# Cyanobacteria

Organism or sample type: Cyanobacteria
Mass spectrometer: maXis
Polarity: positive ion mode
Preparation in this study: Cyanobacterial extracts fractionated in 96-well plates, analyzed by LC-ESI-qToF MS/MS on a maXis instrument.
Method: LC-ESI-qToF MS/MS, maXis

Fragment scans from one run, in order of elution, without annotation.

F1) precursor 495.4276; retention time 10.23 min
|mz|I(rel)|
|:-:|:-:|
|156.174|15|
|204.087|14|
|226.952|100|
|242.279|41|
|244.286|14|
|270.314|22|
|271.317|14|
|286.825|15|
|294.245|15|
|314.211|15|
|362.930|31|
|369.959|17|
|380.725|19|
|408.808|15|
|410.327|15|
|414.259|20|
|434.953|17|
|437.030|15|
|463.280|14|
|464.142|14|
|491.386|16|
|492.553|40|
|492.998|15|
|493.554|20|

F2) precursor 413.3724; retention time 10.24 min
|mz|I(rel)|
|:-:|:-:|
|119.086|13|
|158.187|15|
|158.961|13|
|189.017|11|
|211.001|15|
|212.982|12|
|226.950|11|
|231.012|10|
|246.209|22|
|266.754|14|
|291.130|15|
|301.140|26|
|309.080|17|
|315.129|10|
|326.734|13|
|332.123|12|
|376.358|15|
|377.378|11|
|382.061|12|
|397.241|12|
|410.387|16|
|410.468|100|
|411.328|7|
|411.411|14|
|411.470|34|

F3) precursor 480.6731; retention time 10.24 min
|mz|I(rel)|
|:-:|:-:|
|140.984|64|
|154.151|71|
|155.146|95|
|165.090|85|
|226.250|71|
|228.231|96|
|237.198|100|
|256.262|53|
|256.294|78|
|258.276|82|
|259.271|67|
|272.317|64|
|295.174|82|
|310.351|65|
|334.236|75|
|368.387|85|
|375.205|69|
|413.268|80|
|421.016|82|
|431.433|73|
|432.040|100|
|437.226|80|
|447.760|78|
|465.520|75|
|478.317|82|
|478.358|73|
|478.418|87|

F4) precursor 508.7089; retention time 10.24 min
|mz|I(rel)|
|:-:|:-:|
|111.047|15|
|128.840|18|
|210.114|23|
|226.950|18|
|242.290|15|
|256.262|100|
|256.303|18|
|260.783|16|
|274.990|15|
|284.293|25|
|284.330|18|
|297.287|17|
|303.117|22|
|306.887|14|
|318.270|17|
|368.093|17|
|371.154|31|
|372.170|17|
|372.954|20|
|393.344|19|
|413.271|31|
|447.790|17|
|472.431|15|
|474.322|17|
|477.361|17|
|486.415|15|
|487.811|17|
|492.561|16|
|493.557|23|
|498.313|16|
|498.513|18|
|503.026|18|
|506.355|25|
|506.474|18|
|506.535|15|
|506.958|20|

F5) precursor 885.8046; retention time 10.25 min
|mz|I(rel)|
|:-:|:-:|
|172.966|8|
|184.075|12|
|226.952|17|
|227.956|9|
|242.927|10|
|252.201|9|
|265.164|11|
|292.759|9|
|317.064|9|
|340.199|9|
|404.219|9|
|410.465|11|
|411.484|10|
|413.264|44|
|437.288|9|
|451.181|9|
|489.760|11|
|494.563|100|
|495.297|91|
|495.576|59|
|496.305|67|
|496.569|9|
|496.667|9|
|497.248|14|
|497.320|17|
|622.361|9|
|635.459|9|
|687.258|10|
|705.556|9|
|727.928|9|
|748.389|9|
|785.598|13|
|821.591|9|
|840.348|9|
|843.691|9|
|882.485|10|

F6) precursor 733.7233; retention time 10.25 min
|mz|I(rel)|
|:-:|:-:|
|147.073|19|
|155.030|17|
|171.176|18|
|263.129|30|
|290.235|17|
|337.197|29|
|347.304|17|
|353.214|29|
|362.922|24|
|413.294|25|
|419.285|86|
|420.290|27|
|433.298|26|
|435.277|40|
|452.293|19|
|458.397|31|
|460.062|18|
|491.302|32|
|492.315|23|
|494.557|19|
|506.327|27|
|522.591|20|
|525.835|18|
|533.114|19|
|535.400|23|
|548.406|21|
|568.117|18|
|605.490|20|
|615.497|18|
|632.425|30|
|649.425|29|
|649.498|24|
|715.542|21|
|718.594|100|
|730.569|19|
|731.548|35|

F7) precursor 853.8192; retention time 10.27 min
|mz|I(rel)|
|:-:|:-:|
|157.100|50|
|200.947|56|
|226.145|50|
|226.949|56|
|256.957|51|
|272.166|72|
|307.134|51|
|330.153|54|
|358.329|50|
|382.198|59|
|430.909|67|
|431.359|50|
|458.374|54|
|466.529|65|
|476.136|59|
|484.180|56|
|515.782|51|
|519.358|65|
|520.261|74|
|522.592|83|
|567.253|66|
|579.339|52|
|582.809|60|
|583.255|52|
|612.646|51|
|622.818|50|
|641.306|51|
|642.506|55|
|649.839|51|
|758.588|68|
|762.647|62|
|785.595|62|
|791.532|71|
|794.470|63|
|851.475|77|
|851.589|100|

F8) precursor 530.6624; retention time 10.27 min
|mz|I(rel)|
|:-:|:-:|
|133.083|43|
|151.094|37|
|153.111|40|
|166.084|48|
|199.053|35|
|221.140|48|
|226.950|100|
|231.130|41|
|266.209|38|
|337.328|38|
|358.872|35|
|360.321|57|
|379.147|48|
|389.208|50|
|393.297|36|
|428.170|56|
|451.769|41|
|455.256|42|
|465.356|37|
|495.834|37|
|496.822|42|
|503.435|50|
|527.333|45|
|527.399|42|

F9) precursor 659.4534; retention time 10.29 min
|mz|I(rel)|
|:-:|:-:|
|125.099|29|
|131.087|29|
|164.929|42|
|177.129|32|
|221.108|32|
|245.117|34|
|252.875|35|
|320.866|46|
|322.984|29|
|353.188|33|
|367.296|52|
|373.283|38|
|456.830|43|
|463.229|30|
|469.198|30|
|470.241|38|
|489.373|34|
|496.216|35|
|522.269|30|
|524.272|33|
|537.225|100|
|538.228|71|
|549.419|41|
|561.290|62|
|576.386|30|
|583.281|40|
|593.546|30|
|600.262|45|
|615.286|30|
|616.288|36|
|619.313|32|
|641.291|41|
|655.482|32|
|656.450|32|
|657.371|68|
|657.552|31|

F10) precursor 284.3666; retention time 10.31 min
|mz|I(rel)|
|:-:|:-:|
|96.077|92|
|201.032|94|
|227.956|98|
|242.201|92|
|245.884|100|
|263.815|84|
|266.287|100|
|281.872|88|

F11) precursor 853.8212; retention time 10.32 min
|mz|I(rel)|
|:-:|:-:|
|158.965|80|
|226.954|91|
|253.014|56|
|259.127|72|
|274.146|63|
|277.211|100|
|285.146|65|
|301.211|55|
|329.239|80|
|374.893|60|
|379.825|55|
|451.380|84|
|463.388|73|
|464.910|65|
|488.876|64|
|514.508|65|
|521.332|63|
|523.306|55|
|566.880|87|
|567.255|95|
|584.356|59|
|587.415|60|
|593.463|57|
|595.311|55|
|652.205|64|
|717.414|55|
|717.528|60|
|749.364|55|
|783.832|60|
|805.491|60|
|815.349|60|
|829.076|79|
|849.552|60|
|850.525|85|
|850.632|59|
|851.539|85|

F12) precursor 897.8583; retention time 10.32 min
|mz|I(rel)|
|:-:|:-:|
|144.921|36|
|146.114|36|
|226.949|100|
|253.150|38|
|268.121|41|
|285.243|37|
|302.905|39|
|339.323|36|
|343.330|36|
|417.041|33|
|424.899|37|
|466.537|34|
|480.234|40|
|492.543|33|
|495.568|39|
|500.172|37|
|512.223|33|
|522.591|36|
|563.319|33|
|583.279|40|
|627.330|35|
|643.424|34|
|644.338|40|
|661.389|39|
|747.568|44|
|759.491|35|
|765.496|35|
|774.446|35|
|785.141|37|
|799.439|36|
|824.070|36|
|880.772|38|
|893.458|57|
|894.587|46|
|894.677|67|
|897.859|33|

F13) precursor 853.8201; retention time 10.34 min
|mz|I(rel)|
|:-:|:-:|
|116.085|59|
|124.865|57|
|133.100|65|
|151.116|67|
|226.953|100|
|237.014|57|
|261.120|65|
|317.195|63|
|320.863|57|
|341.268|53|
|357.196|63|
|370.143|57|
|430.915|61|
|446.881|52|
|466.546|72|
|482.128|62|
|577.293|53|
|579.269|57|
|579.465|61|
|583.254|73|
|596.938|52|
|616.458|59|
|655.308|63|
|716.587|53|
|721.541|57|
|727.912|52|
|736.608|53|
|750.448|52|
|773.471|54|
|781.505|54|
|794.465|85|
|795.458|66|
|808.002|52|
|823.453|70|
|851.455|78|
|851.602|89|

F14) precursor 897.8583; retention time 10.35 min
|mz|I(rel)|
|:-:|:-:|
|125.941|36|
|148.925|32|
|180.986|32|
|226.948|100|
|227.202|33|
|244.930|31|
|253.876|33|
|256.036|36|
|267.092|32|
|299.063|33|
|303.227|39|
|320.870|38|
|334.185|33|
|348.117|39|
|353.797|33|
|388.235|42|
|477.287|31|
|487.350|34|
|498.909|35|
|537.260|36|
|553.160|33|
|583.254|40|
|722.522|39|
|735.501|32|
|760.961|31|
|763.475|36|
|765.555|52|
|813.582|32|
|828.543|33|
|836.436|31|
|859.578|34|
|885.668|31|
|894.566|33|
|894.676|32|
|895.591|32|
|895.676|33|

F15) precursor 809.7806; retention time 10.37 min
|mz|I(rel)|
|:-:|:-:|
|127.103|23|
|147.100|25|
|182.994|20|
|184.097|26|
|217.167|26|
|228.957|19|
|305.203|23|
|327.105|20|
|334.309|21|
|373.042|20|
|387.138|24|
|421.232|20|
|425.215|20|
|428.306|19|
|429.171|20|
|440.210|19|
|443.183|20|
|488.282|20|
|488.429|30|
|507.277|22|
|535.363|21|
|597.221|23|
|648.425|21|
|674.471|21|
|676.429|24|
|700.129|24|
|713.437|21|
|726.571|24|
|735.496|22|
|738.483|22|
|761.464|20|
|773.134|19|
|790.558|23|
|805.532|20|
|806.542|39|
|807.533|100|

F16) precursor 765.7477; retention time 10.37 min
|mz|I(rel)|
|:-:|:-:|
|125.134|31|
|132.106|28|
|158.966|26|
|203.179|29|
|226.948|82|
|236.146|100|
|249.840|27|
|261.101|26|
|300.297|36|
|303.304|27|
|315.196|32|
|328.294|32|
|351.317|28|
|402.241|33|
|427.281|34|
|470.334|36|
|498.376|33|
|550.530|46|
|559.241|29|
|559.390|37|
|566.918|28|
|582.429|27|
|586.535|71|
|587.548|65|
|588.543|29|
|592.571|30|
|646.501|27|
|651.428|27|
|661.496|30|
|696.415|28|
|725.435|26|
|744.568|27|
|749.320|27|
|762.588|64|
|763.520|32|
|763.575|60|

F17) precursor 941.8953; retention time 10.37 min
|mz|I(rel)|
|:-:|:-:|
|184.891|39|
|209.149|37|
|218.077|44|
|226.953|100|
|312.901|33|
|325.147|34|
|352.291|33|
|357.144|34|
|380.186|42|
|430.842|35|
|466.540|55|
|467.526|32|
|478.053|36|
|489.435|33|
|495.315|37|
|617.293|39|
|623.250|35|
|628.456|43|
|657.766|41|
|694.538|34|
|708.747|34|
|734.520|33|
|737.575|34|
|794.816|35|
|840.648|34|
|849.655|32|
|874.630|38|
|893.448|36|
|896.043|34|
|899.501|32|
|900.784|36|
|911.992|32|
|912.617|36|
|938.787|35|
|939.651|55|
|939.738|39|

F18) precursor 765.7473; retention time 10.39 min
|mz|I(rel)|
|:-:|:-:|
|125.937|17|
|137.136|16|
|147.116|31|
|226.950|52|
|269.155|19|
|278.283|21|
|282.279|60|
|284.283|18|
|300.285|46|
|342.283|20|
|379.301|17|
|486.437|18|
|500.394|27|
|501.401|18|
|522.593|23|
|523.611|19|
|551.257|18|
|554.410|19|
|566.896|23|
|567.909|18|
|568.530|22|
|569.529|24|
|575.385|24|
|586.539|100|
|587.540|32|
|588.561|32|
|633.464|18|
|635.474|19|
|641.462|18|
|666.494|20|
|677.554|17|
|684.517|17|
|750.591|22|
|762.594|77|
|763.494|28|
|763.569|31|

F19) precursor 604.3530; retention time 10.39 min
|mz|I(rel)|
|:-:|:-:|
|135.117|9|
|142.938|10|
|154.060|8|
|172.114|11|
|226.951|10|
|237.112|9|
|261.220|9|
|265.139|8|
|295.937|8|
|305.223|8|
|309.794|9|
|328.207|10|
|329.207|8|
|374.207|10|
|401.300|15|
|462.145|16|
|463.121|10|
|478.940|9|
|489.159|100|
|490.159|44|
|491.154|62|
|492.154|13|
|493.148|9|
|515.145|9|
|516.134|10|
|517.182|9|
|518.163|10|
|540.412|9|
|556.539|12|
|561.186|13|
|562.167|9|
|568.369|11|
|569.850|10|
|578.202|8|
|601.383|8|
|601.461|11|

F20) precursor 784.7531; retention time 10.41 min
|mz|I(rel)|
|:-:|:-:|
|135.080|17|
|187.037|19|
|237.002|17|
|237.179|17|
|283.280|19|
|292.844|20|
|300.279|16|
|313.263|16|
|385.191|17|
|387.118|18|
|412.295|19|
|431.271|17|
|441.178|16|
|451.385|18|
|486.222|18|
|497.299|45|
|514.390|17|
|527.272|22|
|569.330|25|
|570.334|18|
|571.408|17|
|584.385|20|
|596.437|21|
|599.376|20|
|608.521|100|
|609.519|40|
|620.411|19|
|623.385|20|
|648.409|17|
|681.421|70|
|682.423|35|
|683.496|17|
|715.198|17|
|767.467|17|
|781.534|23|
|782.531|20|

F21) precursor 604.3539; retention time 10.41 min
|mz|I(rel)|
|:-:|:-:|
|149.136|8|
|201.167|8|
|226.944|9|
|230.054|7|
|252.186|7|
|285.088|7|
|313.278|12|
|352.810|8|
|355.345|11|
|377.227|8|
|381.338|10|
|464.120|8|
|475.167|9|
|488.125|17|
|489.155|43|
|490.121|8|
|490.164|41|
|491.159|11|
|493.147|7|
|504.123|9|
|553.445|9|
|563.192|12|
|575.391|8|
|577.222|8|
|585.438|8|
|587.727|11|
|589.185|8|
|589.446|10|
|591.022|8|
|591.177|13|
|600.916|8|
|601.464|100|
|601.760|9|
|602.397|8|
|602.464|43|
|602.595|9|

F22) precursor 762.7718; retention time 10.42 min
|mz|I(rel)|
|:-:|:-:|
|133.082|45|
|150.090|45|
|153.167|43|
|154.072|40|
|195.112|42|
|219.174|73|
|226.947|94|
|265.268|37|
|282.279|98|
|300.289|41|
|349.242|43|
|366.309|43|
|375.209|41|
|375.280|39|
|389.303|50|
|413.343|39|
|418.223|41|
|428.281|38|
|457.245|38|
|458.169|39|
|462.360|42|
|488.882|39|
|504.242|46|
|551.336|58|
|551.529|43|
|559.410|59|
|560.413|39|
|568.528|72|
|568.596|51|
|586.541|80|
|587.540|100|
|657.466|41|
|658.452|85|
|716.416|54|
|744.571|42|
|760.958|44|

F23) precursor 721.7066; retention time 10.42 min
|mz|I(rel)|
|:-:|:-:|
|121.070|33|
|209.080|33|
|220.014|35|
|236.144|51|
|237.219|41|
|239.166|35|
|293.215|40|
|317.216|39|
|343.219|36|
|378.910|36|
|380.429|32|
|385.236|34|
|387.185|32|
|430.926|36|
|468.331|34|
|470.400|37|
|486.358|47|
|507.222|34|
|514.367|45|
|514.765|34|
|520.382|32|
|533.371|33|
|552.270|34|
|621.656|33|
|633.506|66|
|681.838|36|
|685.429|41|
|703.586|34|
|706.606|40|
|708.574|38|
|718.544|42|
|718.815|56|
|719.509|64|
|719.605|33|
|719.806|100|
|719.930|34|

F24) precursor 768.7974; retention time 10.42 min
|mz|I(rel)|
|:-:|:-:|
|158.960|9|
|226.952|36|
|231.199|9|
|236.148|11|
|237.219|11|
|253.147|9|
|303.213|9|
|313.273|12|
|370.138|10|
|392.291|9|
|430.915|11|
|435.280|14|
|449.289|11|
|466.365|9|
|472.357|10|
|474.381|13|
|485.410|9|
|498.900|10|
|499.904|9|
|500.447|9|
|511.295|9|
|566.891|12|
|587.451|16|
|592.498|13|
|603.356|13|
|634.875|11|
|641.414|16|
|671.517|9|
|750.548|10|
|750.596|17|
|751.600|13|
|764.510|12|
|765.545|100|
|765.719|11|
|766.553|59|
|766.628|14|

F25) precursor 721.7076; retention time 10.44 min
|mz|I(rel)|
|:-:|:-:|
|161.089|52|
|173.084|53|
|188.092|60|
|194.160|54|
|199.073|70|
|219.138|60|
|226.950|81|
|228.960|66|
|236.159|68|
|312.982|53|
|318.866|71|
|349.049|52|
|352.298|52|
|373.276|61|
|388.117|52|
|446.384|76|
|446.889|89|
|456.372|79|
|470.383|61|
|486.336|100|
|590.423|57|
|606.343|60|
|606.377|54|
|631.491|72|
|632.433|80|
|633.494|100|
|634.493|72|
|645.515|60|
|652.398|67|
|653.415|57|
|659.297|56|
|706.423|68|
|706.594|80|
|707.560|53|
|718.388|81|
|719.582|79|

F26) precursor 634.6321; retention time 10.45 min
|mz|I(rel)|
|:-:|:-:|
|158.966|13|
|226.946|27|
|250.136|8|
|287.195|8|
|362.924|10|
|385.148|8|
|430.913|9|
|463.211|14|
|464.206|9|
|474.249|8|
|477.229|8|
|478.239|13|
|482.963|9|
|492.247|10|
|503.248|9|
|547.684|7|
|549.250|10|
|550.238|9|
|560.400|9|
|561.284|13|
|563.264|12|
|564.269|13|
|565.273|10|
|566.047|8|
|577.284|15|
|578.289|100|
|579.290|33|
|592.372|7|
|597.434|8|
|610.272|10|
|619.291|13|
|620.285|9|
|631.436|9|
|631.562|8|
|632.437|11|
|632.504|9|

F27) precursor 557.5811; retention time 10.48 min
|mz|I(rel)|
|:-:|:-:|
|147.119|25|
|151.023|33|
|151.096|28|
|211.137|27|
|236.063|27|
|288.925|26|
|293.232|26|
|295.797|29|
|312.320|27|
|330.829|26|
|337.935|28|
|339.103|26|
|340.354|30|
|357.140|32|
|379.910|25|
|386.183|29|
|420.880|25|
|426.069|28|
|432.661|41|
|489.650|30|
|491.162|25|
|499.202|26|
|508.590|25|
|509.545|45|
|519.249|27|
|524.854|39|
|526.474|26|
|537.419|27|
|540.254|28|
|549.707|28|
|554.372|74|
|554.599|26|
|554.872|56|
|555.386|100|
|555.587|28|
|555.883|31|

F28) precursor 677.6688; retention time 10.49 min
|mz|I(rel)|
|:-:|:-:|
|144.094|25|
|158.964|54|
|166.887|41|
|195.145|41|
|226.950|73|
|227.136|31|
|228.957|32|
|242.929|29|
|272.938|32|
|280.265|30|
|309.087|31|
|345.283|30|
|372.159|26|
|394.174|27|
|431.226|27|
|471.800|27|
|496.241|32|
|497.341|27|
|504.234|76|
|505.231|57|
|518.249|42|
|519.244|27|
|532.508|26|
|552.262|31|
|560.460|29|
|594.607|32|
|608.383|28|
|618.319|34|
|642.939|27|
|646.450|31|
|674.580|28|
|674.659|27|
|675.430|29|
|675.478|72|
|675.525|28|
|675.591|100|

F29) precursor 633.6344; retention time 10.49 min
|mz|I(rel)|
|:-:|:-:|
|95.091|23|
|136.118|21|
|158.964|60|
|170.092|41|
|182.956|20|
|188.089|21|
|224.881|20|
|226.951|79|
|245.145|21|
|254.203|20|
|279.250|24|
|290.248|21|
|301.273|20|
|311.098|22|
|333.262|20|
|362.930|77|
|420.273|26|
|428.108|20|
|430.911|92|
|431.917|25|
|450.243|21|
|460.224|21|
|463.203|50|
|477.224|51|
|492.234|20|
|502.265|21|
|508.155|21|
|550.262|22|
|550.309|20|
|561.269|23|
|578.287|100|
|579.295|46|
|593.319|21|
|619.280|26|
|630.093|22|
|631.446|48|

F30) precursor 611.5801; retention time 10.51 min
|mz|I(rel)|
|:-:|:-:|
|132.981|48|
|133.100|55|
|137.127|51|
|142.938|61|
|159.114|59|
|191.084|48|
|200.951|100|
|226.951|50|
|261.220|59|
|270.242|67|
|274.113|51|
|283.254|50|
|287.145|45|
|336.207|45|
|350.285|46|
|351.171|45|
|359.317|59|
|388.859|48|
|411.315|67|
|471.298|46|
|480.797|46|
|500.341|50|
|523.388|45|
|556.196|54|
|569.280|52|
|576.385|73|
|576.877|52|
|592.605|72|
|593.516|51|
|596.438|52|
|600.288|62|
|603.397|59|
|604.874|55|
|608.030|65|
|609.266|52|
|609.389|49|
